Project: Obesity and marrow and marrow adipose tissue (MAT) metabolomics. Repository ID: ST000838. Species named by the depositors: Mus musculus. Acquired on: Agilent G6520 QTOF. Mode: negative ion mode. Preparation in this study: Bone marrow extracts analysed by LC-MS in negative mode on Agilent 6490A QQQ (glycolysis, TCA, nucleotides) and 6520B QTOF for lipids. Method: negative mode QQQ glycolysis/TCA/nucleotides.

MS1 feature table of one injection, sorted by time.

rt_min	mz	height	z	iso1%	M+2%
17.27	214.917	8.3e2	-	-	-
17.27	358.158	8.1e2	-	-	-
17.29	281.251	8.1e2	-	-	-
17.30	329.028	1.6e3	-	-	-
17.30	331.101	1.2e3	-	-	-
17.30	460.233	1.1e3	-	-	-
17.30	471.260	1.0e3	-	-	-
17.30	134.866	8.9e2	-	-	-
17.30	196.996	8.6e2	-	-	-
17.32	661.373	1.0e3	-	-	-
17.32	134.893	9.7e2	-	-	-
17.32	174.059	8.9e2	-	-	-
17.34	491.272	1.6e3	-	-	-
17.34	671.331	1.4e3	-	-	-
17.34	474.261	1.0e3	-	-	-
17.34	532.315	9.8e2	-	-	-
17.34	445.241	9.2e2	-	-	-
17.35	472.252	1.7e3	-	-	-
17.35	504.289	1.5e3	-	-	-
17.35	338.899	1.5e3	-	-	-
17.35	291.092	1.4e3	-	-	-
17.37	473.272	1.6e3	-	-	-
17.37	502.273	1.2e3	-	-	-
17.37	195.036	9.3e2	-	-	-
17.39	502.267	1.4e3	-	-	-
17.39	477.272	1.1e3	-	-	-
17.39	259.816	9.5e2	-	-	-
17.40	356.996	1.0e3	-	-	-
17.40	367.890	8.7e2	-	-	-
17.40	315.043	7.6e2	-	-	-
17.42	233.061	1.3e3	-	-	-
17.42	447.272	1.2e3	-	-	-
17.42	304.064	1.0e3	-	-	-
17.42	546.315	1.0e3	1	45	-
17.42	464.270	1.0e3	-	-	-
17.42	276.057	9.1e2	-	-	-
17.42	328.961	8.2e2	-	-	-
17.44	729.358	1.0e3	-	-	-
17.44	415.181	8.9e2	-	-	-
17.45	209.064	1.1e3	-	-	-
17.45	544.305	8.8e2	-	-	-
17.45	617.344	8.2e2	-	-	-
17.45	380.978	8.1e2	-	-	-
17.47	514.295	9.5e2	-	-	-
17.47	445.255	9.1e2	-	-	-
17.47	288.072	8.7e2	-	-	-
17.47	368.887	8.2e2	-	-	-
17.49	329.030	1.5e3	-	-	-
17.49	421.220	9.4e2	-	-	-
17.49	188.982	7.6e2	-	-	-
17.50	504.294	1.7e3	-	-	-
17.50	581.360	9.3e2	-	-	-
17.50	474.250	8.8e2	-	-	-
17.50	561.309	7.8e2	1	47	-
17.50	275.103	7.7e2	-	-	-
17.52	419.219	1.2e3	-	-	-
17.55	459.310	1.0e3	-	-	-
17.55	474.264	1.0e3	-	-	-
17.55	421.217	8.1e2	-	-	-
17.55	380.971	8.0e2	-	-	-
17.57	499.281	1.2e3	-	-	-
17.57	275.108	8.6e2	-	-	-
17.59	134.897	9.9e2	-	-	-
17.59	227.203	8.6e2	-	-	-
17.60	637.340	1.0e3	-	-	-
17.62	323.002	9.8e2	-	-	-
17.62	157.124	9.5e2	-	-	-
17.64	264.042	1.5e3	-	-	-
17.64	343.023	1.5e3	-	-	-
17.65	363.012	1.6e3	-	-	-
17.67	421.001	1.7e3	-	-	-
17.67	426.884	1.5e3	-	-	-
17.67	118.943	1.3e3	-	-	-
17.67	253.024	9.8e2	-	-	-
17.67	216.911	8.7e2	-	-	-
17.67	498.975	8.5e2	-	-	-
17.69	177.042	1.3e3	-	-	-
17.69	188.983	8.0e2	-	-	-
17.70	421.229	1.0e3	-	-	-
17.70	156.944	1.0e3	-	-	-
17.70	208.073	9.3e2	-	-	-
17.70	276.932	9.1e2	-	-	-
17.72	435.284	1.1e3	-	-	-
17.72	418.232	1.0e3	-	-	-
17.72	446.250	9.5e2	-	-	-
17.74	331.921	9.6e2	-	-	-
17.75	514.288	8.8e2	-	-	-
17.77	446.241	1.6e3	-	-	-
17.77	504.300	1.4e3	-	-	-
17.77	291.097	1.1e3	-	-	-
17.77	459.297	8.7e2	-	-	-
17.77	134.894	8.2e2	-	-	-
17.79	290.918	1.6e3	-	-	-
17.79	209.068	1.2e3	-	-	-
17.80	293.893	1.6e3	-	-	-
17.80	260.920	1.1e3	-	-	-
17.80	288.068	1.1e3	-	-	-
17.80	304.066	9.8e2	-	-	-
17.82	474.260	1.1e3	-	-	-
17.82	532.312	1.1e3	-	-	-
17.82	335.801	8.0e2	-	-	-
17.83	464.270	8.7e2	-	-	-
17.85	276.050	1.0e3	-	-	-
17.85	729.361	8.7e2	-	-	-
17.85	281.249	8.0e2	-	-	-
17.87	408.284	1.1e3	-	-	-
17.87	389.123	9.6e2	-	-	-
17.88	261.057	1.2e3	-	-	-
17.88	460.236	9.8e2	-	-	-
17.88	545.296	9.1e2	-	-	-
17.88	196.996	7.9e2	-	-	-
17.88	519.283	7.8e2	-	-	-
17.90	517.280	1.5e3	-	-	-
17.90	416.272	1.2e3	-	-	-
17.90	459.306	9.6e2	-	-	-
17.90	617.346	9.1e2	-	-	-
17.90	546.319	8.6e2	-	-	-
17.90	511.284	8.2e2	-	-	-
17.92	637.350	1.1e3	-	-	-
17.92	331.101	1.0e3	-	-	-
17.92	398.865	8.6e2	-	-	-
17.93	328.963	7.7e2	-	-	-
17.95	388.138	1.3e3	-	-	-
17.95	259.818	1.1e3	-	-	-
17.95	209.063	9.8e2	-	-	-
17.95	500.273	8.6e2	-	-	-
17.97	499.279	1.1e3	-	-	-
17.97	432.267	8.7e2	-	-	-
17.98	504.293	1.7e3	-	-	-
17.98	250.981	1.7e3	-	-	-
17.98	421.222	9.1e2	-	-	-
17.98	341.039	8.5e2	-	-	-
17.98	432.261	8.5e2	-	-	-
17.98	275.109	8.1e2	-	-	-
18.00	727.362	1.2e3	-	-	-
18.02	299.822	1.6e3	-	-	-
18.02	418.239	8.7e2	-	-	-
18.02	405.001	7.7e2	-	-	-
18.05	212.931	1.3e3	-	-	-
18.05	464.276	1.1e3	-	-	-
18.05	341.035	1.1e3	-	-	-
18.07	331.106	1.1e3	-	-	-
18.07	195.035	9.7e2	-	-	-
18.07	519.287	8.4e2	-	-	-
18.07	617.355	7.9e2	-	-	-
18.07	450.310	7.8e2	-	-	-
18.08	316.065	1.2e3	-	-	-
18.08	348.882	1.2e3	-	-	-
18.08	474.257	1.1e3	-	-	-
18.08	214.916	1.0e3	-	-	-
18.08	276.053	9.9e2	-	-	-
18.08	235.925	9.5e2	-	-	-
18.08	546.310	8.8e2	-	-	-
18.08	506.299	8.2e2	-	-	-
18.10	475.288	9.6e2	-	-	-
18.12	261.060	1.6e3	-	-	-
18.12	502.269	1.4e3	-	-	-
18.12	209.066	9.5e2	-	-	-
18.15	579.331	1.1e3	-	-	-
18.17	304.064	1.0e3	-	-	-
18.17	291.100	9.9e2	-	-	-
18.18	221.843	8.7e2	-	-	-
18.18	383.061	8.1e2	-	-	-
18.20	119.017	1.6e3	-	-	-
18.20	546.317	1.0e3	-	-	-
18.20	421.037	9.9e2	-	-	-
18.20	663.353	9.6e2	-	-	-
18.20	458.230	8.0e2	-	-	-
18.20	636.360	7.9e2	-	-	-
18.22	491.267	1.0e3	-	-	-
18.23	477.273	1.0e3	-	-	-
18.23	459.311	8.8e2	-	-	-
18.25	418.233	1.3e3	-	-	-
18.25	474.846	1.0e3	-	-	-
18.25	605.349	8.4e2	-	-	-
18.28	517.286	1.6e3	-	-	-
18.28	233.062	1.2e3	-	-	-
18.28	514.297	9.0e2	-	-	-
18.30	446.243	1.2e3	-	-	-
18.30	416.271	1.1e3	-	-	-
18.32	621.326	1.1e3	1	50	-
18.32	464.271	1.1e3	-	-	-
18.32	356.997	9.0e2	-	-	-
18.32	544.309	8.3e2	-	-	-
18.33	458.224	1.0e3	-	-	-
18.35	447.276	1.3e3	-	-	-
18.35	419.215	1.1e3	-	-	-
18.35	326.022	1.1e3	-	-	-
18.35	132.868	7.9e2	-	-	-
18.35	421.226	7.7e2	-	-	-
18.37	112.939	1.6e3	-	-	-
18.37	199.806	1.5e3	-	-	-
18.37	248.044	1.1e3	-	-	-
18.37	419.224	1.0e3	-	-	-
18.37	389.129	9.2e2	-	-	-
18.37	289.104	8.3e2	-	-	-
18.38	388.136	1.4e3	-	-	-
18.38	697.352	1.1e3	-	-	-
18.38	332.147	7.7e2	-	-	-
18.40	256.838	1.7e3	-	-	-
18.40	445.241	1.1e3	-	-	-
18.40	162.892	1.0e3	-	-	-
18.40	329.929	8.0e2	-	-	-
18.42	335.811	1.5e3	-	-	-
18.42	270.939	1.2e3	-	-	-
18.42	254.839	1.1e3	-	-	-
18.42	182.861	1.1e3	-	-	-
18.42	252.842	1.0e3	-	-	-
18.42	238.870	8.1e2	-	-	-
18.43	333.813	1.7e3	3	41	-
18.43	334.814	1.7e3	-	-	-
18.43	177.861	1.3e3	-	-	-
18.43	338.816	1.2e3	-	-	-
18.43	331.104	1.2e3	-	-	-
18.43	179.860	1.1e3	-	-	-
18.43	332.817	1.1e3	-	-	-
18.43	236.871	1.0e3	-	-	-
18.43	176.860	9.3e2	-	-	-
18.43	421.221	8.8e2	-	-	-
18.43	330.819	8.4e2	-	-	-
18.45	174.862	1.1e3	-	-	-
18.45	291.093	9.9e2	-	-	-
18.45	477.268	9.6e2	-	-	-
18.45	316.065	8.5e2	-	-	-
18.46	240.873	1.0e3	-	-	-
18.46	259.823	9.6e2	-	-	-
18.46	514.289	8.7e2	-	-	-
18.46	337.812	7.9e2	-	-	-
18.48	178.859	1.3e3	-	-	-
18.48	348.885	1.0e3	-	-	-
18.48	699.360	9.8e2	-	-	-
18.51	212.932	1.2e3	-	-	-
18.51	134.866	9.6e2	-	-	-
18.53	250.981	1.6e3	-	-	-
18.53	329.095	1.3e3	-	-	-
18.53	435.285	1.1e3	-	-	-
18.55	434.299	1.6e3	-	-	-
18.55	402.999	1.4e3	-	-	-
18.55	446.242	1.2e3	-	-	-
18.55	348.879	1.1e3	-	-	-
18.55	460.238	9.5e2	-	-	-
18.56	635.355	1.5e3	-	-	-
18.56	233.061	1.2e3	-	-	-
18.56	253.015	1.1e3	-	-	-
18.58	326.022	1.1e3	-	-	-
18.58	230.918	8.6e2	-	-	-
18.60	473.272	1.6e3	-	-	-
18.60	477.275	1.1e3	-	-	-
18.61	440.875	1.4e3	-	-	-
18.61	447.270	9.1e2	-	-	-
18.61	519.284	7.6e2	-	-	-
18.63	119.019	1.7e3	-	-	-
18.63	419.215	1.1e3	-	-	-
18.63	446.249	1.0e3	-	-	-
18.63	617.348	7.8e2	-	-	-
18.65	543.292	8.1e2	-	-	-
18.66	475.293	1.1e3	-	-	-
18.66	663.357	8.1e2	-	-	-
18.70	119.016	1.2e3	-	-	-
18.70	389.126	1.0e3	-	-	-
18.70	514.297	8.7e2	-	-	-
18.70	605.343	7.7e2	-	-	-
18.71	446.242	1.3e3	-	-	-
18.71	233.060	1.2e3	-	-	-
18.71	459.302	1.2e3	-	-	-
18.71	291.096	8.3e2	-	-	-
18.71	157.123	7.7e2	-	-	-
18.73	196.998	7.8e2	-	-	-
18.75	348.884	1.1e3	-	-	-
18.75	395.871	1.0e3	-	-	-
18.76	506.294	8.7e2	-	-	-
18.76	227.204	8.6e2	-	-	-
18.76	276.050	7.9e2	-	-	-
18.78	235.924	8.4e2	-	-	-
18.78	174.060	7.6e2	-	-	-
18.81	260.922	1.3e3	-	-	-
18.81	450.308	8.0e2	-	-	-
18.81	194.938	7.8e2	-	-	-
18.83	248.047	1.4e3	-	-	-
18.83	477.275	1.1e3	-	-	-
18.86	212.931	1.5e3	-	-	-
18.88	352.861	1.2e3	-	-	-
18.88	331.922	1.0e3	-	-	-
18.88	408.281	9.0e2	-	-	-
18.88	173.077	8.6e2	-	-	-
18.88	663.349	8.2e2	1	66	-
18.90	348.879	1.2e3	-	-	-
18.90	209.065	1.0e3	-	-	-
18.90	516.292	9.8e2	-	-	-
18.91	389.119	8.4e2	-	-	-
18.93	531.304	1.4e3	-	-	-
18.93	532.316	1.1e3	-	-	-
18.93	398.868	8.2e2	-	-	-
18.93	329.027	8.2e2	-	-	-
18.93	328.960	7.7e2	-	-	-
18.95	544.303	9.8e2	-	-	-
18.95	401.203	7.6e2	-	-	-
18.96	458.223	1.0e3	-	-	-
18.96	408.284	9.7e2	-	-	-
18.96	636.360	7.5e2	-	-	-
18.98	208.071	8.1e2	-	-	-
19.00	309.104	1.2e3	-	-	-
19.00	445.250	9.8e2	-	-	-
19.00	432.267	7.8e2	-	-	-
19.01	472.252	1.4e3	-	-	-
19.01	445.233	8.8e2	-	-	-
19.03	447.272	1.3e3	-	-	-
19.03	637.347	1.2e3	-	-	-
19.03	276.052	1.0e3	-	-	-
19.03	617.348	9.3e2	-	-	-
19.03	579.329	8.5e2	-	-	-
19.05	195.035	8.1e2	-	-	-
19.06	211.935	1.4e3	-	-	-
19.06	474.845	1.1e3	-	-	-
19.06	485.273	9.3e2	-	-	-
19.06	474.258	8.6e2	-	-	-
19.08	673.342	1.0e3	-	-	-
19.08	471.261	8.6e2	-	-	-
19.08	519.279	8.1e2	-	-	-
19.08	372.139	7.5e2	-	-	-
19.09	502.267	1.3e3	-	-	-
19.09	390.255	1.3e3	-	-	-
19.09	506.300	8.8e2	-	-	-
19.09	173.077	8.2e2	-	-	-
19.11	527.280	9.9e2	-	-	-
19.13	253.019	1.4e3	-	-	-
19.13	291.097	9.1e2	-	-	-
19.14	459.311	1.0e3	-	-	-
19.14	287.062	7.8e2	-	-	-
19.18	288.070	1.0e3	-	-	-
19.18	544.310	9.1e2	-	-	-
19.19	460.229	8.3e2	-	-	-
19.19	372.869	8.1e2	-	-	-
19.19	340.037	7.7e2	-	-	-
19.21	259.819	8.8e2	-	-	-
19.23	348.879	1.2e3	-	-	-
19.23	699.356	1.0e3	-	-	-
19.24	260.921	1.2e3	-	-	-
19.24	341.033	9.2e2	-	-	-
19.24	581.362	9.1e2	-	-	-
19.26	663.348	7.7e2	-	-	-
19.28	517.284	1.5e3	-	-	-
19.28	284.272	1.3e3	-	-	-
19.28	326.024	1.2e3	-	-	-
19.28	195.035	8.8e2	-	-	-
19.29	347.089	1.4e3	-	-	-
19.29	380.906	9.8e2	-	-	-
19.29	367.070	7.8e2	-	-	-
19.31	472.249	1.3e3	-	-	-
19.33	136.893	1.6e3	-	-	-
19.33	331.102	1.0e3	-	-	-
19.33	518.289	8.5e2	-	-	-
19.33	544.303	8.3e2	-	-	-
19.33	401.200	7.9e2	-	-	-
19.34	545.291	7.7e2	-	-	-
19.36	445.244	1.3e3	-	-	-
19.36	276.054	9.6e2	-	-	-
19.38	517.290	1.4e3	-	-	-
19.41	516.283	9.8e2	-	-	-
19.41	389.123	8.9e2	-	-	-
19.41	605.344	8.2e2	-	-	-
19.43	347.094	1.2e3	-	-	-
19.44	156.947	1.1e3	-	-	-
19.44	380.907	9.4e2	-	-	-
19.46	661.374	1.0e3	-	-	-
19.46	214.916	8.9e2	-	-	-
19.46	398.868	8.7e2	-	-	-
19.46	459.305	8.1e2	-	-	-
19.48	388.135	1.4e3	-	-	-
19.48	663.350	8.9e2	-	-	-
19.49	326.026	1.0e3	-	-	-
19.49	288.071	8.7e2	-	-	-
19.49	485.273	8.1e2	-	-	-
19.49	136.890	7.8e2	-	-	-
19.51	367.889	1.0e3	-	-	-
19.51	177.042	9.2e2	-	-	-
19.51	356.997	8.4e2	-	-	-
19.51	458.223	7.6e2	-	-	-
19.53	276.934	1.6e3	-	-	-
19.53	475.281	8.8e2	-	-	-
19.56	221.844	9.6e2	-	-	-
19.56	341.037	9.2e2	-	-	-
19.56	259.818	8.4e2	-	-	-
19.56	375.185	8.3e2	-	-	-
19.58	233.061	1.3e3	-	-	-
19.61	591.333	7.9e2	-	-	-
19.63	727.368	8.4e2	-	-	-
19.66	299.822	1.3e3	-	-	-
19.66	531.312	1.1e3	-	-	-
19.66	474.254	9.8e2	-	-	-
19.66	460.237	9.3e2	-	-	-
19.66	291.096	8.5e2	-	-	-
19.66	544.308	7.7e2	-	-	-
19.68	309.103	1.1e3	-	-	-
19.68	445.246	1.1e3	-	-	-
19.68	341.033	9.5e2	-	-	-
19.68	476.330	7.6e2	-	-	-
19.69	119.019	1.5e3	-	-	-
19.71	418.233	1.3e3	-	-	-
19.71	514.302	8.9e2	-	-	-
